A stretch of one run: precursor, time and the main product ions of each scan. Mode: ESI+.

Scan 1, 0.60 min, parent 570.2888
  116.9681: 129
  134.9789: 27
  195.0356: 999
  376.2591: 23
  570.2869: 667

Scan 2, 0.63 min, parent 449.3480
  74.1011: 172
  195.0364: 103
  195.0537: 62
  209.1293: 107
  276.1739: 98
  292.2035: 76
  297.1432: 153
  312.1704: 209
  337.0178: 271
  376.2553: 393
  393.0878: 474
  395.2938: 117
  431.3113: 92
  432.1686: 123
  449.3473: 999

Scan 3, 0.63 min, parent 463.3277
  88.0782: 36
  88.0856: 62
  195.0356: 93
  342.9545: 62
  376.2603: 999
  384.9684: 109
  403.1827: 89
  444.9852: 105
  445.3330: 23
  463.3295: 933

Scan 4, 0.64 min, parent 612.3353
  116.9689: 49
  195.0359: 287
  219.1751: 39
  220.1767: 37
  237.0830: 999
  346.0255: 47
  376.2616: 46
  376.2822: 24
  377.2669: 130
  594.1854: 31
  612.3336: 327

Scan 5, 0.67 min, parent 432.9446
  119.0840: 127
  120.0930: 51
  126.0572: 81
  135.0807: 45
  192.1208: 64
  208.1410: 67
  209.1315: 67
  209.1438: 41
  210.1301: 220
  218.1283: 84
  219.1238: 134
  276.1760: 131
  276.1966: 77
  292.2043: 53
  293.2050: 278
  294.1890: 146
  302.1832: 148
  303.1922: 373
  376.2642: 60
  377.2608: 999
  415.2173: 47
  416.2108: 208

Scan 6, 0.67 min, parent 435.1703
  59.0640: 45
  59.0708: 21
  83.0503: 13
  117.0112: 98
  119.0278: 12
  129.0125: 41
  135.0191: 43
  147.0222: 76
  159.0216: 33
  165.0314: 227
  183.0417: 290
  195.0347: 39
  210.9930: 18
  215.0865: 34
  229.0027: 565
  353.1996: 14
  374.9437: 22
  376.2602: 545
  379.1044: 95
  379.1380: 16
  417.1550: 36
  435.1688: 999

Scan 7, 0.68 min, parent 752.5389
  376.2608: 973
  377.2640: 999

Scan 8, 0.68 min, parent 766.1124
  303.1786: 64
  376.2556: 999
  376.2802: 90
  377.2640: 949
  705.9494: 98
  721.9490: 50

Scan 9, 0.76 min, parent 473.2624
  59.0642: 320
  59.0783: 47
  116.9666: 22
  195.0360: 225
  236.9394: 17
  279.0982: 78
  279.1413: 19
  306.9701: 13
  390.9697: 15
  390.9892: 15
  413.0810: 23
  419.3258: 23
  432.1685: 39
  455.3052: 16
  473.2666: 999

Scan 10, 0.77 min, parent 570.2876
  116.9686: 133
  195.0358: 999
  376.2615: 21
  570.2866: 781

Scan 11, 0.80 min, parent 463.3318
  195.0361: 635
  269.1540: 335
  301.2122: 142
  349.2360: 191
  351.0406: 239
  351.0500: 201
  351.0743: 134
  359.2401: 232
  376.2638: 277
  383.9662: 120
  384.9716: 160
  399.3234: 184
  402.9816: 123
  403.2102: 123
  407.1019: 999
  407.1296: 453
  427.3198: 623
  444.9914: 388
  445.2681: 129
  445.2991: 237
  445.3321: 571
  445.3476: 366

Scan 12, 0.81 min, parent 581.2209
  116.9680: 115
  134.9782: 26
  195.0361: 999
  295.1089: 24
  581.2259: 595

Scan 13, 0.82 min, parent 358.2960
  60.0883: 11
  85.0307: 159
  98.9768: 19
  107.0854: 9
  144.1013: 10
  149.1326: 13
  191.1063: 18
  197.1877: 19
  212.9799: 9
  214.9563: 19
  256.9643: 338
  274.9779: 16
  279.2314: 8
  281.1730: 10
  299.2216: 102
  305.1970: 11
  305.2499: 25
  323.2589: 38
  340.2468: 21
  341.0948: 55
  341.2661: 8
  358.2939: 999

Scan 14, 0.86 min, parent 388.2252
  72.0846: 49
  116.9672: 9
  117.9724: 14
  129.0581: 18
  129.0761: 27
  175.0164: 78
  176.0202: 44
  181.0233: 14
  194.0470: 7
  223.1204: 12
  231.0853: 24
  232.0835: 12
  275.0729: 29
  276.0682: 67
  314.1187: 14
  315.1334: 92
  331.1307: 66
  332.1352: 238
  371.1813: 18
  371.2020: 55
  371.2355: 46
  388.2260: 999

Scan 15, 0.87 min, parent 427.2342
  59.0632: 287
  59.0863: 27
  232.9909: 163
  427.2362: 999

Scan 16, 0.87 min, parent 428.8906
  80.9747: 24
  98.9869: 404
  98.9966: 59
  208.9570: 508
  318.9240: 723
  428.8920: 999

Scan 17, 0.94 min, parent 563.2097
  59.0648: 81
  59.0719: 63
  116.9660: 77
  195.0363: 999
  268.9544: 49
  369.0365: 120
  371.0546: 169
  403.1100: 45
  415.0742: 76
  503.1247: 28
  563.2039: 131

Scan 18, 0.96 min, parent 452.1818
  98.9872: 28
  117.0131: 118
  165.0320: 155
  175.0170: 150
  176.0177: 169
  210.9515: 31
  284.1183: 96
  322.0336: 51
  322.9131: 76
  331.1340: 129
  332.1346: 697
  340.0385: 105
  351.0949: 27
  377.0876: 55
  378.0953: 325
  388.2046: 538
  392.0691: 112
  395.1041: 296
  396.1071: 999
  434.1687: 443
  434.8806: 458

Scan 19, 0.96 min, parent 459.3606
  59.0749: 19
  83.0613: 17
  165.0809: 24
  195.0306: 82
  232.9825: 29
  245.1474: 30
  265.2348: 10
  281.2439: 21
  287.0636: 11
  331.1276: 34
  343.1300: 35
  355.1028: 59
  371.2770: 12
  387.1839: 62
  399.1802: 38
  399.1985: 88
  418.1507: 13
  459.3548: 999

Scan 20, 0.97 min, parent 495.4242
  59.0641: 271
  195.0335: 258
  332.1255: 183
  333.1636: 138
  374.9971: 146
  379.0943: 196
  397.1118: 134
  431.3724: 52
  435.2307: 158
  437.2739: 210
  437.3786: 158
  453.1568: 161
  453.1787: 455
  453.1871: 268
  495.4201: 999

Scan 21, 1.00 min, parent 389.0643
  116.9682: 354
  134.9785: 44
  152.9881: 23
  195.0358: 999
  371.0542: 146
  389.0629: 49

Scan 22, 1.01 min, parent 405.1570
  57.0734: 48
  116.9695: 76
  119.0247: 23
  175.0160: 198
  195.0361: 296
  231.0749: 32
  293.0326: 319
  348.0290: 52
  349.0960: 999
  405.1573: 373

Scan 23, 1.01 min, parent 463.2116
  59.0683: 368
  195.0357: 98
  384.9708: 138
  407.0850: 107
  463.2127: 999

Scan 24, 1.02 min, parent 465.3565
  59.0627: 145
  59.0694: 154
  175.0118: 62
  175.0220: 47
  195.0361: 231
  235.1685: 109
  293.0283: 869
  315.2413: 42
  331.2636: 129
  349.0972: 583
  387.3284: 46
  401.3326: 544
  405.1539: 971
  405.1889: 143
  405.3422: 285
  411.3153: 240
  429.3306: 412
  447.3477: 999
  465.3528: 837

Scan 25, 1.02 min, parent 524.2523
  165.0317: 23
  331.1304: 152
  377.0901: 50
  387.1932: 63
  395.1003: 256
  433.1561: 92
  449.7361: 27
  451.1114: 21
  451.1635: 999
  507.2228: 26
  524.2526: 121

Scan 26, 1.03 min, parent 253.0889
  59.0636: 457
  88.9375: 35
  114.9527: 41
  116.9681: 857
  134.9795: 58
  152.9898: 32
  195.0358: 999
  253.0897: 78

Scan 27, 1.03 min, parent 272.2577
  85.1028: 11
  86.0607: 11
  98.9870: 9
  100.0769: 280
  104.0693: 9
  139.1104: 10
  184.1154: 12
  212.0195: 9
  237.1841: 14
  254.2170: 19
  254.2487: 106
  255.1996: 28
  255.2288: 21
  272.2582: 999

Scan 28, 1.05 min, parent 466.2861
  57.0779: 25
  100.0746: 39
  254.2428: 31
  272.2587: 999
  272.2818: 81
  337.0291: 195
  337.0616: 41
  393.0853: 395
  406.1663: 33
  449.1489: 311
  466.2891: 72

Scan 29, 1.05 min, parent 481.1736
  165.0278: 42
  175.0221: 64
  181.0297: 144
  195.0401: 149
  195.0554: 45
  283.1111: 27
  313.1295: 137
  369.0394: 31
  369.0543: 23
  369.1830: 150
  425.1077: 627
  425.1325: 142
  481.1716: 999

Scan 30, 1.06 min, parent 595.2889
  59.0625: 49
  59.0707: 30
  184.0685: 8
  195.0304: 8
  237.0793: 19
  289.0807: 10
  401.1922: 165
  401.2106: 75
  451.1624: 6
  497.3082: 27
  539.2292: 105
  595.2913: 999

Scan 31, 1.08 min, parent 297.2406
  57.0721: 58
  67.0556: 63
  93.0755: 112
  109.1005: 121
  116.9703: 125
  126.0982: 130
  134.9813: 90
  135.1190: 180
  137.1343: 45
  153.1120: 48
  214.9551: 227
  255.2158: 62
  279.2363: 323
  281.0557: 389
  297.2406: 999

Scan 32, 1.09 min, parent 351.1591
  116.9676: 27
  133.0292: 36
  176.0583: 33
  193.0651: 597
  195.0362: 72
  197.1289: 43
  202.0797: 38
  203.0796: 35
  207.0860: 80
  215.0939: 54
  218.0763: 91
  221.0582: 58
  221.0930: 40
  231.0778: 81
  232.9814: 110
  233.0574: 207
  233.1081: 38
  249.0538: 58
  259.0753: 324
  268.1243: 71
  277.0852: 999
  351.1638: 104

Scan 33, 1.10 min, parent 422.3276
  59.0671: 22
  85.0314: 58
  107.0902: 36
  127.0822: 11
  144.1024: 12
  149.0245: 27
  175.0137: 69
  195.0352: 24
  233.1534: 21
  243.2106: 11
  293.0331: 127
  293.0545: 21
  321.2110: 24
  345.2866: 25
  349.0972: 223
  359.2891: 13
  369.2720: 26
  387.2959: 33
  404.3270: 14
  405.1602: 285
  405.1911: 20
  422.3266: 999

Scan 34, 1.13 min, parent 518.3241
  86.0979: 23
  104.1079: 74
  125.0004: 23
  146.9809: 7
  184.0732: 257
  500.3113: 126
  501.2127: 46
  501.2333: 13
  518.3201: 999

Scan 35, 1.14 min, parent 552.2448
  116.9686: 133
  134.9780: 30
  195.0358: 999
  358.2159: 601
  552.2452: 256

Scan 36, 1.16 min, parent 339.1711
  59.0601: 25
  98.9744: 96
  129.0666: 110
  151.0142: 119
  214.9740: 142
  219.0406: 48
  227.0490: 504
  235.0722: 99
  238.1233: 299
  256.9647: 977
  274.9749: 241
  279.0091: 162
  283.1089: 272
  321.0077: 58
  339.1729: 999

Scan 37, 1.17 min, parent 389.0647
  116.9685: 365
  134.9785: 48
  152.9890: 25
  195.0356: 999
  371.0521: 168
  389.0631: 59

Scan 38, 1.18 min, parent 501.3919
  67.0573: 40
  195.0314: 23
  223.1579: 72
  447.3558: 102
  465.3601: 35
  465.3803: 157
  483.2698: 35
  483.3737: 71
  501.3894: 999

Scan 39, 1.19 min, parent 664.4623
  89.0615: 5
  184.0742: 49
  277.2118: 54
  358.2159: 113
  604.2844: 27
  604.3017: 13
  604.3243: 13
  647.4345: 83
  664.4540: 999

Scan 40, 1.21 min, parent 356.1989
  58.0712: 508
  58.0793: 110
  59.0617: 222
  127.0609: 326
  157.1203: 363
  171.1455: 95
  207.1167: 208
  253.0047: 230
  271.1127: 238
  283.1118: 365
  296.1472: 373
  299.1368: 250
  315.1577: 257
  339.1706: 999
  339.2511: 533

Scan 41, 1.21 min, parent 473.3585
  116.9695: 170
  134.9783: 34
  195.0357: 999
  237.0806: 30
  279.0921: 88
  279.1143: 28
  455.3476: 56
  473.3581: 327

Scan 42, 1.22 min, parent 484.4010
  145.1059: 62
  184.0741: 178
  185.0786: 35
  263.2337: 84
  281.2393: 87
  291.2302: 66
  313.2736: 69
  315.2679: 46
  339.2914: 71
  359.2137: 25
  385.3380: 25
  389.3546: 230
  395.3315: 154
  403.3562: 462
  403.3798: 104
  413.3415: 519
  421.3736: 27
  431.3508: 994
  449.3699: 999
  466.3671: 56
  467.3719: 398
  484.4041: 256

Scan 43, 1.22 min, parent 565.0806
  116.9687: 35
  195.0349: 253
  268.9492: 35
  310.9963: 61
  329.0078: 135
  371.0533: 999
  565.0816: 80

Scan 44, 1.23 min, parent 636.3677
  104.1100: 26
  184.0733: 195
  195.0373: 59
  279.0950: 48
  358.2154: 999
  384.2989: 20
  441.9914: 68
  547.3019: 42
  618.0030: 87
  618.2284: 26

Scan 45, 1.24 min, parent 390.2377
  57.0730: 40
  114.9562: 33
  116.9688: 614
  117.9712: 170
  134.9771: 96
  135.9828: 46
  152.9975: 46
  195.0353: 999
  196.0391: 993
  223.1149: 29
  268.9568: 28
  306.1808: 173
  330.0067: 57
  372.0582: 424
  390.2381: 587

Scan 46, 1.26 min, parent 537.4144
  95.0878: 85
  116.9693: 47
  124.9975: 235
  166.0601: 112
  184.0701: 420
  195.0319: 46
  221.1533: 65
  343.2547: 40
  347.2912: 122
  389.2643: 86
  389.3486: 515
  439.3560: 91
  465.3802: 94
  479.1969: 143
  483.3817: 48
  501.3837: 292
  502.4013: 244
  519.4067: 999
  520.2327: 50

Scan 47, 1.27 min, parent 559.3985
  125.0035: 14
  162.9599: 5
  184.0730: 109
  338.2792: 23
  362.2703: 48
  499.3706: 38
  500.2302: 108
  503.2617: 19
  541.4315: 30
  559.3968: 999

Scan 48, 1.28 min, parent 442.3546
  60.0828: 24
  85.0297: 83
  378.3494: 91
  388.3277: 31
  407.2536: 63
  442.3488: 999

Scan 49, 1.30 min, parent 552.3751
  104.1091: 34
  116.9664: 90
  184.0733: 190
  195.0359: 533
  358.2155: 230
  358.2416: 32
  476.3096: 61
  489.3804: 50
  493.2732: 62
  494.3268: 999
  517.3853: 77
  535.3379: 26
  535.3852: 39

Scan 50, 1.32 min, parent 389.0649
  116.9687: 349
  134.9791: 39
  152.9888: 29
  195.0360: 999
  371.0541: 169
  389.0634: 44

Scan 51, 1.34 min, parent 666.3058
  104.1062: 68
  162.9482: 31
  184.0721: 43
  319.1942: 31
  367.1920: 172
  503.1917: 38
  547.1974: 36
  550.2584: 134
  550.2826: 16
  606.2831: 302
  606.3169: 49
  666.3060: 999

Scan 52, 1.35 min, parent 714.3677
  184.0734: 101
  502.3280: 52
  520.3386: 999
  714.3651: 131

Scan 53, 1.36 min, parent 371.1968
  71.0547: 26
  83.0504: 18
  116.9680: 218
  134.9785: 28
  147.1171: 30
  159.0201: 196
  177.0249: 21
  184.8574: 38
  195.0357: 406
  211.0555: 27
  215.0851: 155
  232.9816: 16
  250.9605: 17
  259.1877: 17
  267.0075: 42
  268.9514: 40
  293.0035: 23
  310.9959: 115
  329.0111: 131
  353.0416: 32
  355.0695: 63
  371.1984: 999

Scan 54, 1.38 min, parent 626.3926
  104.1086: 45
  184.0727: 92
  195.0364: 74
  503.1831: 34
  510.2832: 23
  550.3262: 99
  568.3392: 999
  626.3944: 95

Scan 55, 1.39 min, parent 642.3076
  104.0365: 7
  104.1068: 29
  282.0403: 32
  343.1940: 124
  463.1822: 18
  479.1956: 59
  523.2034: 27
  523.2233: 15
  526.2539: 34
  526.2735: 51
  582.2833: 291
  640.2900: 22
  642.3050: 999

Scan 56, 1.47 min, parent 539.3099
  86.1053: 18
  104.1081: 81
  162.9453: 26
  184.0812: 19
  195.0326: 47
  236.9786: 22
  319.1924: 31
  329.0143: 69
  337.2717: 17
  371.0541: 73
  391.1470: 28
  405.3298: 80
  455.1896: 81
  479.1860: 73
  499.2041: 21
  502.2612: 75
  502.3191: 222
  503.4102: 18
  509.7776: 18
  521.1459: 43
  521.4357: 22
  539.3141: 999

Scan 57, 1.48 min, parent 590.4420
  71.0869: 21
  89.0608: 70
  121.0661: 32
  133.0862: 172
  147.0819: 54
  165.0907: 52
  177.1133: 80
  209.1164: 31
  221.1385: 26
  247.2053: 132
  255.1574: 36
  291.2327: 227
  335.2591: 63
  403.2373: 38
  423.3071: 21
  447.2584: 172
  467.3303: 27
  485.3586: 62
  531.2498: 218
  573.4020: 999

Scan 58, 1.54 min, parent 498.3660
  86.0984: 43
  87.1011: 23
  125.0006: 66
  127.0049: 32
  184.0736: 999
  185.0767: 505
  186.0781: 355
  480.3365: 118

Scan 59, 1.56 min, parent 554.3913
  184.0729: 515
  478.3250: 42
  496.3391: 999
  554.3899: 111

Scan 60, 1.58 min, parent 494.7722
  184.0726: 328
  300.2894: 999
  398.3493: 152
  458.3696: 54
  459.3895: 218
  476.3688: 111
  476.3896: 167

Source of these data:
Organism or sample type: Homo sapiens
Study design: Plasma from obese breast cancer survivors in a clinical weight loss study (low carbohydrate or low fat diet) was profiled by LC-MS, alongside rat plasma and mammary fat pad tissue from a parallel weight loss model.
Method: QTOF positive mode
Material: plasma
Title: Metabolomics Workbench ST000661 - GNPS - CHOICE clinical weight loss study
